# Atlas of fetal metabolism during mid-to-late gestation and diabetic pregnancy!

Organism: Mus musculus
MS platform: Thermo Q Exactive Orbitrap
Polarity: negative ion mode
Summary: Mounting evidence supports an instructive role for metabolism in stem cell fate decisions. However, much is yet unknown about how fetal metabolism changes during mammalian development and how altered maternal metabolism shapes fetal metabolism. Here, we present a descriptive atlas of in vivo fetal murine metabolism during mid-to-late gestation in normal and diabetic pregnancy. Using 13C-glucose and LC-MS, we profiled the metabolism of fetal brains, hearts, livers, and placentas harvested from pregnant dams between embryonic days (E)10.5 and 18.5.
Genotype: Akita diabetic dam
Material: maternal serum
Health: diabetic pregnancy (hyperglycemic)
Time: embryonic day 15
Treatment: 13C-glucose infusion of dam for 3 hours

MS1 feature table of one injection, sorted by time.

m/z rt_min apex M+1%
78.957 12.18 6.9e4 -
427.006 12.18 6.4e4 -
223.087 12.18 5.7e4 -
278.919 12.18 5.6e4 -
320.061 12.18 5.1e4 -
138.986 12.18 5.0e4 -
118.049 12.18 4.2e4 -
356.896 12.18 3.6e4 -
120.011 12.18 3.6e4 -
321.058 12.18 3.5e4 -
615.093 12.18 3.1e4 -
367.040 12.18 2.7e4 -
181.057 12.18 2.6e4 -
217.014 12.18 2.2e4 -
595.092 12.18 2.0e4 -
172.108 12.18 1.9e4 -
377.160 12.18 1.9e4 -
258.991 12.18 1.7e4 -
226.107 12.18 1.6e4 -
146.044 12.18 1.5e4 -
461.265 12.18 1.5e4 -
145.116 12.24 1.6e5 -
251.061 12.24 1.6e5 8
269.072 12.24 1.1e5 -
267.035 12.24 4.6e4 -
145.140 12.24 3.6e4 -
445.017 12.24 2.9e4 -
457.018 12.24 2.5e4 -
417.153 12.24 2.3e4 -
301.064 12.24 2.0e4 -
192.910 12.24 1.7e4 -
389.022 12.29 2.0e4 -
351.018 12.29 1.5e4 -
200.949 12.29 1.4e4 -
200.941 12.34 2.9e4 -
259.919 12.34 2.7e4 -
466.999 12.34 2.2e4 -
260.909 12.34 2.2e4 -
327.030 12.34 1.9e4 -
234.982 12.34 1.5e4 -
184.966 12.40 7.4e4 -
188.938 12.40 7.3e4 -
158.942 12.40 4.7e4 -
272.991 12.40 3.9e4 -
204.912 12.40 3.0e4 -
140.070 12.40 1.7e4 -
341.190 12.45 1.3e5 11
363.172 12.45 2.5e4 -
319.208 12.45 1.5e4 -
94.991 12.51 1.1e5 -
182.946 12.51 2.8e4 -
184.953 12.51 2.5e4 -
241.001 12.51 1.5e4 -
293.062 12.56 1.8e5 7
178.058 12.56 1.4e5 7
373.064 12.56 9.9e4 14
173.162 12.56 8.9e4 -
183.026 12.56 8.3e4 -
173.097 12.56 7.8e4 -
173.111 12.56 6.7e4 -
451.041 12.56 5.8e4 19
173.118 12.56 3.7e4 -
184.989 12.56 3.1e4 -
173.088 12.56 3.1e4 -
485.024 12.56 2.5e4 -
191.049 12.56 2.4e4 -
667.430 12.56 2.3e4 -
102.062 12.56 2.3e4 -
395.046 12.56 2.3e4 -
273.060 12.56 2.2e4 -
205.158 12.56 1.9e4 -
453.029 12.56 1.4e4 -
271.080 12.62 2.3e5 7
543.307 12.62 2.0e5 25
391.178 12.62 2.0e5 13
695.436 12.62 2.0e5 34
174.100 12.62 1.9e5 -
445.191 12.62 1.4e5 14
384.190 12.62 1.2e5 15
257.086 12.62 1.2e5 9
156.076 12.62 1.0e5 -
565.289 12.62 9.6e4 33
467.173 12.62 8.2e4 15
717.418 12.62 8.2e4 31
385.170 12.62 7.6e4 -
619.302 12.62 7.2e4 27
355.054 12.62 5.7e4 -
583.325 12.62 5.7e4 -
475.160 12.62 4.2e4 -
558.301 12.62 4.1e4 21
251.093 12.62 4.1e4 -
489.155 12.62 3.9e4 -
407.152 12.62 3.7e4 -
641.284 12.62 3.3e4 -
182.980 12.62 3.2e4 -
587.271 12.62 2.8e4 -
580.283 12.62 2.7e4 -
739.400 12.62 2.7e4 -
547.175 12.62 2.6e4 -
433.172 12.62 2.5e4 -
